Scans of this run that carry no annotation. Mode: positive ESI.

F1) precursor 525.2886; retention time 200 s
{271.1304, 1}
{525.2892, 100}

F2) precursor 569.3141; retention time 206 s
{293.1429, 1}
{569.3156, 100}

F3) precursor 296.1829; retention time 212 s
{71.0482, 5}
{73.0294, 58}
{80.0547, 9}
{87.0427, 6}
{89.0613, 100}
{102.0695, 18}
{124.0806, 6}
{131.0696, 6}
{133.0865, 19}
{246.1476, 5}

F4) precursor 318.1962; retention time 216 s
{73.0299, 40}
{74.0344, 2}
{80.0556, 12}
{87.0457, 11}
{89.0603, 100}
{90.0645, 3}
{102.0680, 13}
{124.0811, 7}
{133.0857, 51}
{134.0896, 3}
{177.1104, 9}

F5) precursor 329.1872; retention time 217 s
{89.0597, 85}
{121.0288, 17}
{133.0867, 48}
{137.1336, 17}
{149.0223, 100}
{166.0467, 17}
{177.1177, 22}

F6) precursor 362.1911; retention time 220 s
{89.0605, 20}
{133.0859, 13}
{145.0173, 7}
{163.0272, 5}
{174.0736, 3}
{177.1118, 7}
{189.0437, 7}
{207.0544, 7}
{233.0696, 11}
{234.0736, 3}
{251.0792, 5}
{277.0954, 8}
{321.1212, 3}
{337.6696, 4}
{359.1820, 5}
{359.6832, 15}
{360.1816, 5}
{362.1906, 100}

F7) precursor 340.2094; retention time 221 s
{58.0445, 3}
{73.0294, 36}
{80.0550, 5}
{87.0460, 9}
{89.0607, 100}
{90.0636, 6}
{102.0680, 6}
{107.0677, 4}
{133.0863, 29}
{134.0876, 2}
{146.0967, 2}
{177.1137, 7}
{261.1312, 2}
{305.1653, 3}

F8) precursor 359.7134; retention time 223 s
{73.0301, 33}
{80.0555, 9}
{87.0454, 12}
{89.0606, 100}
{102.0675, 14}
{107.0722, 2}
{124.0807, 11}
{133.0863, 60}
{146.0933, 2}
{177.1118, 13}

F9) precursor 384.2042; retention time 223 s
{89.0606, 8}
{133.0861, 7}
{145.0177, 1}
{161.0645, 1}
{177.1123, 4}
{189.0441, 3}
{218.0991, 1}
{221.1376, 1}
{233.0701, 4}
{240.1113, 1}
{251.0805, 3}
{277.0963, 2}
{321.1246, 1}
{359.6840, 2}
{381.1957, 3}
{381.6972, 7}
{382.1976, 3}
{384.2036, 100}

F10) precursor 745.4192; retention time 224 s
{745.4190, 100}

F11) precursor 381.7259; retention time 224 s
{89.0606, 100}
{133.0868, 89}
{145.0181, 22}
{161.0654, 19}
{163.0272, 22}
{177.1119, 53}
{189.0430, 50}
{196.0851, 35}
{207.0544, 37}
{218.0986, 29}
{233.0700, 85}
{240.1115, 35}
{251.0804, 42}
{262.1250, 24}
{277.0956, 60}
{321.1226, 27}
{359.1819, 57}
{359.6824, 21}

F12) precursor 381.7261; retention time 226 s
{89.0611, 100}
{133.0856, 73}
{144.0751, 32}
{145.0186, 37}
{160.9235, 28}
{174.0714, 32}
{177.1115, 63}
{189.0405, 46}
{196.0864, 46}
{199.0947, 28}
{221.1442, 26}
{233.0684, 73}
{262.1255, 39}
{277.0950, 48}
{359.1862, 44}
{365.1425, 41}

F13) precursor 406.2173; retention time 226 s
{89.0605, 6}
{133.0860, 5}
{144.0774, 2}
{163.0270, 1}
{177.1120, 4}
{189.0429, 2}
{207.0532, 1}
{218.0986, 1}
{221.1383, 1}
{233.0689, 3}
{240.1113, 1}
{251.0817, 1}
{277.0960, 2}
{381.6971, 1}
{403.2095, 4}
{403.7107, 6}
{404.2110, 2}
{406.2171, 100}

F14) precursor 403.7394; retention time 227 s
{89.0606, 100}
{133.0863, 100}
{144.0774, 22}
{145.0177, 17}
{161.0648, 16}
{174.0729, 19}
{177.1125, 62}
{189.0438, 36}
{196.0863, 32}
{207.0542, 29}
{218.0986, 35}
{233.0702, 68}
{240.1120, 26}
{251.0804, 37}
{262.1258, 16}
{277.0955, 53}
{321.1226, 23}
{381.1955, 48}

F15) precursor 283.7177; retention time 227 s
{100.1128, 100}
{110.0606, 16}
{111.0452, 15}
{114.0918, 58}
{117.1417, 11}
{126.0950, 10}
{143.1167, 9}
{148.1238, 32}
{154.1209, 8}
{172.1584, 12}
{182.1532, 67}
{196.1705, 20}
{199.1800, 22}
{209.1646, 11}
{210.1483, 14}
{213.1961, 37}
{226.1962, 9}
{230.2247, 22}

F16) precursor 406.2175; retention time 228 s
{89.0603, 8}
{133.0866, 6}
{145.0172, 2}
{177.1119, 4}
{189.0424, 2}
{196.0838, 1}
{207.0572, 2}
{218.0997, 1}
{221.1398, 1}
{233.0706, 4}
{240.1130, 1}
{251.0799, 2}
{277.0964, 3}
{381.6973, 2}
{403.2090, 4}
{403.7115, 7}
{404.2114, 2}
{406.2170, 100}

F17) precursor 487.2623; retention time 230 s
{89.0610, 4}
{133.0865, 4}
{189.0440, 2}
{233.0672, 3}
{251.0768, 2}
{349.1832, 3}
{361.1871, 2}
{393.2080, 5}
{405.2136, 2}
{437.2343, 5}
{449.2334, 2}
{462.2377, 2}
{481.2605, 3}
{484.2525, 19}
{484.7534, 10}
{485.2553, 5}
{485.7594, 2}
{487.2617, 100}

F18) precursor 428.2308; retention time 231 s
{89.0612, 6}
{133.0865, 5}
{144.0763, 1}
{177.1115, 4}
{189.0436, 1}
{196.0862, 1}
{207.0533, 1}
{221.1381, 1}
{233.0705, 2}
{240.1122, 1}
{251.0810, 1}
{277.0962, 2}
{403.2060, 2}
{403.7102, 1}
{425.2224, 7}
{425.7238, 7}
{426.2287, 1}
{428.2306, 100}

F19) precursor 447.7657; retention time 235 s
{89.0605, 82}
{133.0855, 100}
{144.0773, 20}
{163.0285, 12}
{166.0904, 14}
{177.1118, 56}
{189.0432, 11}
{196.0845, 12}
{207.0547, 10}
{218.1008, 11}
{221.1393, 13}
{233.0715, 25}
{240.1127, 13}
{262.1252, 17}
{277.0947, 30}
{321.1263, 12}
{381.1991, 9}
{425.2223, 11}

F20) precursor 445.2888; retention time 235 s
{73.0307, 20}
{89.0605, 100}
{133.0872, 99}
{144.0767, 42}
{145.0171, 37}
{177.1134, 78}
{189.0411, 23}
{207.0531, 21}
{218.0943, 24}
{221.1357, 27}
{233.0648, 24}
{240.1129, 28}
{251.0830, 30}
{262.1298, 42}
{277.0954, 24}
{284.1418, 22}
{391.1701, 20}
{425.2215, 47}

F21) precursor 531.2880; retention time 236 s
{89.0607, 3}
{133.0861, 2}
{177.1126, 1}
{233.0701, 1}
{305.1543, 2}
{349.1828, 1}
{361.1797, 1}
{393.2045, 2}
{437.2367, 2}
{481.2600, 2}
{493.2629, 2}
{506.7710, 1}
{525.2889, 1}
{528.2786, 8}
{528.7817, 7}
{529.2787, 2}
{529.7839, 1}
{531.2879, 100}

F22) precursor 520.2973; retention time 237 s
{89.0603, 100}
{101.0596, 22}
{133.0864, 57}
{134.0884, 14}
{177.1120, 24}
{261.1303, 17}
{305.1562, 36}
{349.1837, 28}
{361.1798, 14}
{393.2049, 57}
{405.2063, 24}
{437.2385, 60}
{438.2435, 23}
{449.2349, 35}
{481.2615, 50}
{482.2564, 19}
{493.2676, 48}
{496.2241, 11}

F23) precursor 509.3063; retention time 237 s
{89.0605, 16}
{101.0606, 3}
{133.0866, 7}
{177.1126, 3}
{207.0510, 2}
{471.8843, 2}
{472.2567, 100}
{472.6971, 4}
{472.7583, 61}
{473.2598, 32}
{473.7584, 9}
{488.7235, 2}

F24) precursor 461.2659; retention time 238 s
{73.0301, 6}
{87.0450, 10}
{89.0608, 100}
{102.0683, 7}
{124.0802, 5}
{131.0696, 6}
{133.0866, 98}
{134.0891, 9}
{135.1015, 6}
{144.0771, 14}
{166.0918, 7}
{177.1126, 50}
{178.1149, 7}
{221.1375, 14}
{243.1182, 5}
{378.2040, 5}
{419.2266, 8}
{435.2243, 5}

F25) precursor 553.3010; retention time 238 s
{89.0603, 2}
{133.0861, 1}
{177.1108, 1}
{349.1838, 1}
{393.2102, 1}
{405.2088, 1}
{437.2352, 2}
{449.2358, 1}
{481.2594, 2}
{493.2602, 1}
{525.2904, 1}
{528.2789, 1}
{537.2884, 1}
{550.2921, 8}
{550.7939, 5}
{551.2937, 2}
{551.7910, 1}
{553.3011, 100}

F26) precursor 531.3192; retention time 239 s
{87.0448, 14}
{89.0604, 86}
{90.0645, 5}
{101.0600, 14}
{102.0679, 10}
{124.0805, 5}
{131.0708, 5}
{133.0864, 100}
{134.0894, 8}
{145.0864, 23}
{146.0919, 5}
{177.1122, 27}
{189.1128, 8}
{221.1346, 5}
{494.2682, 67}
{494.7727, 33}
{495.2705, 14}
{495.7730, 4}

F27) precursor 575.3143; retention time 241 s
{89.0607, 2}
{133.0861, 2}
{177.1121, 1}
{305.1573, 1}
{349.1834, 1}
{393.2107, 2}
{437.2358, 2}
{449.2381, 1}
{481.2626, 2}
{493.2635, 1}
{525.2878, 1}
{537.2888, 1}
{569.3154, 1}
{572.3059, 8}
{572.8082, 4}
{573.3074, 1}
{573.8094, 1}
{575.3145, 100}

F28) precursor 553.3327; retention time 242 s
{87.0443, 8}
{89.0609, 40}
{102.0678, 6}
{113.0600, 4}
{124.0819, 5}
{131.0727, 5}
{133.0864, 65}
{145.0869, 10}
{146.0942, 3}
{161.1000, 3}
{177.1124, 18}
{349.8422, 4}
{516.2830, 100}
{516.7860, 75}
{517.2878, 28}
{517.7851, 8}
{518.2867, 4}
{532.2472, 4}

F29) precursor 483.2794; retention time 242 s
{89.0626, 16}
{133.0868, 9}
{177.1152, 6}
{481.2606, 100}

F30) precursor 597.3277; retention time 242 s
{89.0605, 2}
{133.0862, 2}
{177.1111, 1}
{349.1829, 1}
{393.2108, 1}
{437.2354, 1}
{449.2346, 1}
{481.2632, 2}
{493.2608, 1}
{525.2885, 2}
{537.2896, 1}
{569.3144, 1}
{581.3144, 1}
{594.3185, 7}
{594.8210, 4}
{595.3203, 2}
{595.8240, 1}
{597.3272, 100}

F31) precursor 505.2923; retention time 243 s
{89.0605, 80}
{90.0638, 4}
{102.0677, 6}
{124.0811, 6}
{131.0694, 11}
{133.0865, 100}
{134.0893, 5}
{144.0770, 20}
{146.0935, 5}
{166.0887, 7}
{175.0958, 5}
{177.1123, 50}
{178.1175, 4}
{199.0950, 5}
{221.1366, 15}
{287.1434, 5}
{331.1738, 5}
{375.1989, 7}

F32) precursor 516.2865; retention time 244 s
{73.0295, 14}
{80.0554, 10}
{87.0447, 7}
{89.0606, 69}
{90.0638, 8}
{102.0683, 32}
{111.0724, 4}
{113.0574, 3}
{115.0788, 2}
{124.0808, 28}
{131.0684, 2}
{133.0856, 100}
{134.0893, 9}
{146.0943, 6}
{155.0997, 7}
{177.1119, 28}
{178.1161, 3}
{516.2810, 42}

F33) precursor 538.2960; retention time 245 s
{89.0604, 2}
{133.0864, 3}
{144.0773, 2}
{166.0891, 1}
{177.1113, 1}
{221.1383, 1}
{535.2878, 2}
{535.7880, 2}
{536.2870, 1}
{538.2957, 100}

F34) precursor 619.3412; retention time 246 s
{89.0607, 22}
{133.0859, 47}
{134.0902, 4}
{145.0866, 5}
{177.1126, 15}
{289.9428, 4}
{331.9553, 4}
{351.9603, 5}
{393.9709, 11}
{413.9790, 7}
{415.9730, 7}
{455.9875, 9}
{475.9922, 9}
{477.9893, 18}
{540.0059, 53}
{541.0049, 4}
{558.0186, 17}
{619.3400, 100}

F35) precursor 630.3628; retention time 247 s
{87.0446, 15}
{89.0603, 62}
{133.0862, 100}
{177.1120, 37}
{305.1569, 14}
{349.1838, 18}
{393.2109, 27}
{405.2091, 16}
{437.2360, 24}
{481.2620, 54}
{493.2628, 19}
{525.2876, 53}
{526.2885, 15}
{537.2858, 16}
{569.3141, 41}
{581.3127, 21}
{613.3397, 32}
{625.3388, 19}

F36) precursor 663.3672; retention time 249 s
{89.0605, 2}
{133.0860, 2}
{144.0778, 1}
{177.1125, 1}
{349.1835, 1}
{393.2086, 1}
{437.2347, 1}
{481.2619, 1}
{525.2869, 1}
{537.2868, 1}
{569.3149, 2}
{581.3133, 1}
{613.3403, 1}
{625.3399, 1}
{660.3585, 5}
{660.8599, 3}
{661.3622, 1}
{663.3667, 100}

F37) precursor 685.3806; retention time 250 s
{89.0607, 2}
{133.0863, 3}
{177.1123, 1}
{393.2100, 1}
{437.2364, 1}
{481.2602, 1}
{493.2628, 1}
{525.2889, 2}
{569.3156, 1}
{581.3176, 1}
{613.3402, 1}
{625.3399, 1}
{657.3663, 1}
{682.3721, 5}
{682.8718, 3}
{683.3719, 2}
{683.8733, 1}
{685.3795, 100}

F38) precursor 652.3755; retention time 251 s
{87.0430, 12}
{89.0611, 79}
{133.0862, 100}
{134.0893, 15}
{177.1115, 34}
{393.2090, 17}
{437.2415, 34}
{449.2362, 15}
{481.2670, 27}
{525.2863, 34}
{537.2871, 13}
{569.3167, 28}
{570.3129, 11}
{581.3169, 14}
{582.3257, 14}
{613.3354, 17}
{625.3398, 28}
{650.3676, 11}

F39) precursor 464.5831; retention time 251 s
{89.0612, 28}
{133.0859, 33}
{177.1135, 17}
{189.0439, 21}
{207.0524, 22}
{233.0702, 38}
{251.0802, 23}
{277.0938, 42}
{349.1787, 12}
{361.1819, 13}
{393.2100, 13}
{405.2086, 25}
{437.2341, 17}
{449.2356, 23}
{450.2444, 12}
{462.9106, 100}

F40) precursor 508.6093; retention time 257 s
{89.0606, 8}
{133.0857, 9}
{144.0773, 2}
{177.1132, 3}
{189.0434, 3}
{233.0709, 3}
{251.0800, 3}
{277.0949, 5}
{305.1559, 3}
{393.2101, 3}
{405.2106, 2}
{437.2327, 4}
{449.2374, 4}
{481.2623, 6}
{493.2614, 4}
{506.6048, 21}
{506.9378, 16}
{508.6096, 100}

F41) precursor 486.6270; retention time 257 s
{73.0304, 17}
{80.0567, 3}
{87.0450, 10}
{89.0606, 100}
{101.0599, 14}
{102.0681, 15}
{105.0331, 4}
{124.0810, 10}
{133.0867, 98}
{134.0890, 7}
{135.0988, 4}
{145.0872, 19}
{159.1026, 3}
{177.1113, 27}
{178.1166, 5}
{185.1196, 3}
{210.1484, 4}
{221.1354, 3}

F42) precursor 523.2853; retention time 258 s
{89.0603, 8}
{133.0865, 7}
{144.0762, 2}
{177.1128, 5}
{233.0707, 3}
{251.0825, 2}
{277.0946, 2}
{321.1217, 1}
{393.2063, 3}
{405.2129, 2}
{437.2377, 5}
{449.2373, 3}
{481.2604, 5}
{493.2603, 3}
{494.2620, 2}
{521.2791, 23}
{521.6141, 19}
{523.2848, 100}

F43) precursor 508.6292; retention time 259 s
{73.0313, 7}
{87.0443, 11}
{89.0608, 100}
{101.0582, 7}
{133.0865, 92}
{134.0894, 9}
{144.0785, 18}
{145.0852, 21}
{146.0927, 6}
{177.1126, 34}
{287.0622, 7}
{349.1806, 20}
{393.2105, 16}
{405.2116, 12}
{437.2354, 26}
{481.2593, 33}
{493.2577, 8}
{506.9333, 7}

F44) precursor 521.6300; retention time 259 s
{87.0447, 15}
{89.0607, 100}
{102.0675, 14}
{133.0855, 98}
{134.0910, 8}
{144.0780, 16}
{145.0845, 10}
{177.1119, 40}
{221.1360, 13}
{305.1575, 10}
{349.1844, 18}
{393.2090, 17}
{405.2122, 9}
{437.2357, 11}
{449.2374, 17}
{481.2607, 41}
{493.2630, 16}

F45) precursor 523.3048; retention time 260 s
{73.0296, 9}
{87.0456, 13}
{89.0602, 100}
{133.0850, 94}
{134.0891, 15}
{144.0777, 13}
{145.0843, 8}
{166.0878, 8}
{177.1128, 23}
{261.1254, 9}
{349.1825, 9}
{393.2123, 19}
{435.2132, 10}
{437.2340, 22}
{449.2336, 10}
{481.2606, 28}
{493.2598, 21}
{521.2715, 12}

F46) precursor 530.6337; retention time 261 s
{73.0299, 8}
{80.0544, 6}
{87.0447, 17}
{89.0610, 86}
{101.0590, 12}
{102.0680, 15}
{124.0808, 13}
{131.0722, 6}
{133.0864, 100}
{134.0892, 5}
{145.0851, 13}
{146.0930, 6}
{177.1118, 35}
{437.2386, 6}
{449.2375, 5}
{481.2664, 8}
{493.2543, 5}
{525.2888, 13}

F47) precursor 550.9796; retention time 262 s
{80.0556, 14}
{87.0452, 9}
{89.0604, 64}
{102.0674, 12}
{133.0865, 100}
{144.0759, 15}
{145.0846, 8}
{166.0887, 14}
{177.1120, 33}
{221.1383, 9}
{349.1819, 9}
{361.1868, 7}
{393.2118, 11}
{437.2347, 13}
{481.2626, 20}
{493.2608, 11}
{525.2878, 23}
{537.2945, 13}

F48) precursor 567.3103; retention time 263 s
{89.0606, 8}
{133.0863, 16}
{144.0756, 4}
{166.0905, 2}
{177.1120, 7}
{210.1478, 4}
{287.1511, 2}
{393.2079, 2}
{405.2063, 2}
{437.2386, 2}
{449.2384, 2}
{481.2677, 3}
{525.2888, 5}
{526.2889, 2}
{537.2836, 3}
{565.3035, 16}
{565.6431, 14}
{567.3094, 100}

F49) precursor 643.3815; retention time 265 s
{87.0446, 13}
{89.0612, 78}
{101.0606, 10}
{124.0823, 6}
{131.0675, 6}
{133.0855, 100}
{134.0872, 6}
{145.0847, 8}
{175.0976, 6}
{177.1120, 31}
{221.1362, 9}
{481.2669, 6}
{525.2816, 6}
{569.3120, 6}
{596.6637, 18}
{596.9977, 19}
{597.3262, 10}
{602.0172, 9}

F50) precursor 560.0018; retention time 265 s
{87.0450, 13}
{89.0603, 66}
{99.0444, 11}
{102.0691, 12}
{133.0852, 64}
{153.0885, 8}
{177.1116, 16}
{215.1286, 100}
{216.1303, 15}
{259.1526, 11}
{425.1566, 68}
{426.1642, 17}
{431.1769, 90}
{467.1502, 44}
{468.1463, 12}
{493.1450, 66}
{494.1449, 11}
{558.3003, 8}

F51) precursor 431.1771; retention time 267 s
{124.9375, 13}
{142.9471, 1}
{185.1140, 4}
{186.1175, 1}
{287.0621, 12}
{288.0654, 1}
{425.1595, 1}
{429.1542, 1}
{431.1769, 100}

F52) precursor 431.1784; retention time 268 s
{124.9376, 16}
{142.9479, 1}
{185.1152, 5}
{287.0628, 15}
{288.0664, 1}
{431.1780, 100}

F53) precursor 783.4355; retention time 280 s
{781.3848, 5}
{783.4320, 100}

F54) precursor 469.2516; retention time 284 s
{149.0249, 5}
{161.0629, 6}
{174.0708, 5}
{197.1158, 4}
{215.1283, 12}
{255.1253, 6}
{469.2520, 100}

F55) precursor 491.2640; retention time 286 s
{132.9869, 5}
{133.0829, 6}
{149.0253, 7}
{215.1251, 11}
{216.9275, 5}
{220.9342, 5}
{265.0806, 17}
{341.1838, 6}
{491.2639, 100}

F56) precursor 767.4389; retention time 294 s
{121.0756, 3}
{131.0695, 4}
{160.0785, 4}
{199.1295, 10}
{215.1249, 8}
{351.1994, 5}
{764.4356, 5}
{765.4146, 3}
{767.4401, 100}

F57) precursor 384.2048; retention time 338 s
{81.0710, 4}
{95.0870, 5}
{121.0296, 5}
{133.0298, 3}
{135.1187, 3}
{137.1331, 20}
{148.0402, 17}
{149.0232, 100}
{150.0268, 10}
{154.1578, 6}
{165.0663, 4}
{166.0503, 24}
{225.1059, 4}
{255.1372, 3}
{284.1635, 16}
{296.0582, 3}
{302.1714, 3}
{314.0672, 3}

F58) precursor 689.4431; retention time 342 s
{323.2592, 10}
{686.4167, 4}
{687.4269, 8}
{689.4451, 100}

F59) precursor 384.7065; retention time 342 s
{95.0858, 6}
{121.0287, 9}
{137.1346, 19}
{148.0390, 22}
{149.0237, 100}
{150.0265, 13}
{154.1597, 6}
{166.0505, 13}
{167.0520, 7}
{175.0172, 17}
{234.1119, 5}
{275.0630, 4}
{284.1649, 40}
{285.1669, 7}
{314.0670, 5}
{331.1260, 6}

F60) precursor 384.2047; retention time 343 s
{81.0733, 9}
{95.0860, 13}
{121.0295, 13}
{133.0282, 7}
{137.1322, 15}
{148.0390, 20}
{149.0233, 100}
{150.0277, 9}
{160.0422, 5}
{166.0509, 20}
{167.0527, 6}
{175.0146, 53}
{275.0674, 7}
{284.1634, 19}
{285.1708, 6}
{301.1993, 6}
{314.0621, 6}
{331.1284, 30}

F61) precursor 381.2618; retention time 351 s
{137.1327, 1}
{149.0240, 2}
{166.0489, 1}
{171.0627, 36}
{172.0660, 2}
{173.0788, 7}
{321.2383, 1}
{363.2471, 1}
{381.2614, 100}

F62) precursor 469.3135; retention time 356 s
{171.0624, 4}
{173.0757, 2}
{194.9336, 1}
{215.0900, 13}
{216.0935, 1}
{217.1061, 4}
{259.1151, 61}
{260.1190, 8}
{261.1310, 7}
{467.2977, 16}
{469.3132, 100}

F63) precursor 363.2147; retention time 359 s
{81.0706, 8}
{95.0859, 8}
{105.0338, 36}
{122.0612, 8}
{133.0282, 12}
{135.1156, 5}
{137.1331, 21}
{148.0389, 36}
{149.0239, 45}
{150.0260, 10}
{154.1575, 9}
{165.0641, 5}
{166.0517, 13}
{203.1135, 8}
{255.1418, 6}
{284.1654, 41}
{285.1684, 7}
{363.2136, 100}

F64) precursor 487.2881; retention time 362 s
{107.0886, 7}
{185.1133, 14}
{213.1453, 7}
{265.0798, 22}
{277.2110, 7}
{339.2550, 10}
{487.2896, 100}

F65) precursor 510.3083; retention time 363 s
{277.2203, 8}
{287.0604, 14}
{295.2269, 29}
{296.2359, 8}
{339.2564, 7}
{508.2950, 7}
{510.3068, 100}

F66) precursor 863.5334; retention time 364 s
{323.2591, 8}
{860.5157, 5}
{861.5404, 6}
{863.5323, 100}

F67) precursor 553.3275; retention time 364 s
{85.1043, 5}
{225.1456, 6}
{277.2157, 9}
{295.2277, 6}
{339.2553, 9}
{379.1540, 5}
{550.3204, 5}
{551.3249, 7}
{553.3267, 100}

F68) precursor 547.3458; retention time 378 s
{137.1326, 8}
{149.0233, 14}
{199.1683, 6}
{355.1490, 5}
{544.3245, 5}
{545.3234, 8}
{545.3705, 9}
{547.3436, 100}

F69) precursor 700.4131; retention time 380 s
{89.0603, 4}
{123.1138, 4}
{133.0870, 13}
{226.9521, 9}
{307.2653, 11}
{308.2654, 7}
{569.3162, 7}
{613.3352, 4}
{644.0087, 13}
{656.0494, 6}
{656.3868, 11}
{681.3932, 6}
{681.6515, 5}
{685.4082, 7}
{698.0678, 5}
{698.4095, 5}
{700.4108, 100}

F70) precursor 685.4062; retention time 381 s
{123.1141, 4}
{133.0849, 7}
{158.9658, 3}
{177.1131, 5}
{245.2249, 3}
{307.2644, 15}
{349.1838, 3}
{481.2597, 3}
{641.3705, 4}
{641.7109, 7}
{642.3802, 3}
{648.8715, 3}
{683.4062, 6}
{683.7327, 6}
{683.8843, 3}
{685.4039, 100}

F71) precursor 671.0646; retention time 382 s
{120.9849, 5}
{133.0851, 7}
{177.1106, 3}
{262.9240, 4}
{263.2408, 3}
{307.2639, 11}
{481.2656, 7}
{525.2905, 4}
{569.3077, 6}
{626.6930, 3}
{627.0420, 5}
{667.4061, 10}
{668.3942, 6}
{668.7256, 4}
{669.0565, 4}
{669.4197, 4}
{671.0623, 100}

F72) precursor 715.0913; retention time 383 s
{89.0619, 3}
{109.1025, 3}
{123.1205, 2}
{133.0865, 5}
{177.1109, 5}
{307.2652, 16}
{308.2681, 4}
{405.2132, 2}
{427.2006, 3}
{625.3652, 3}
{670.7285, 7}
{671.0546, 4}
{671.3874, 4}
{712.4315, 2}
{712.7508, 6}
{713.0773, 3}
{713.4211, 4}
{715.0884, 100}

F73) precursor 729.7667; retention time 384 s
{89.0613, 7}
{95.0869, 3}
{133.0874, 9}
{175.0948, 2}
{307.2599, 14}
{308.2644, 4}
{481.2537, 2}
{569.3132, 4}
{625.3452, 2}
{685.4017, 13}
{685.7332, 9}
{686.0690, 5}
{686.4004, 5}
{695.9083, 2}
{727.4257, 4}
{727.7613, 4}
{728.0815, 3}
{729.7643, 100}

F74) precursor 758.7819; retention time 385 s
{89.0586, 7}
{133.0861, 8}
{226.9498, 3}
{307.2611, 11}
{437.2266, 4}
{714.7538, 16}
{715.0885, 13}
{715.4222, 9}
{715.7545, 6}
{744.4393, 3}
{755.4482, 5}
{756.4565, 11}
{756.7604, 4}
{757.1068, 7}
{758.7801, 100}

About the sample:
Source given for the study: Marine Sediment
Mass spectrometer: impact
Extract: 50% methanol
Material: marine reef sediment
Method: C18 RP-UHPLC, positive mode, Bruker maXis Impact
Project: SEED Sediment Samples Dec 2018
Accession: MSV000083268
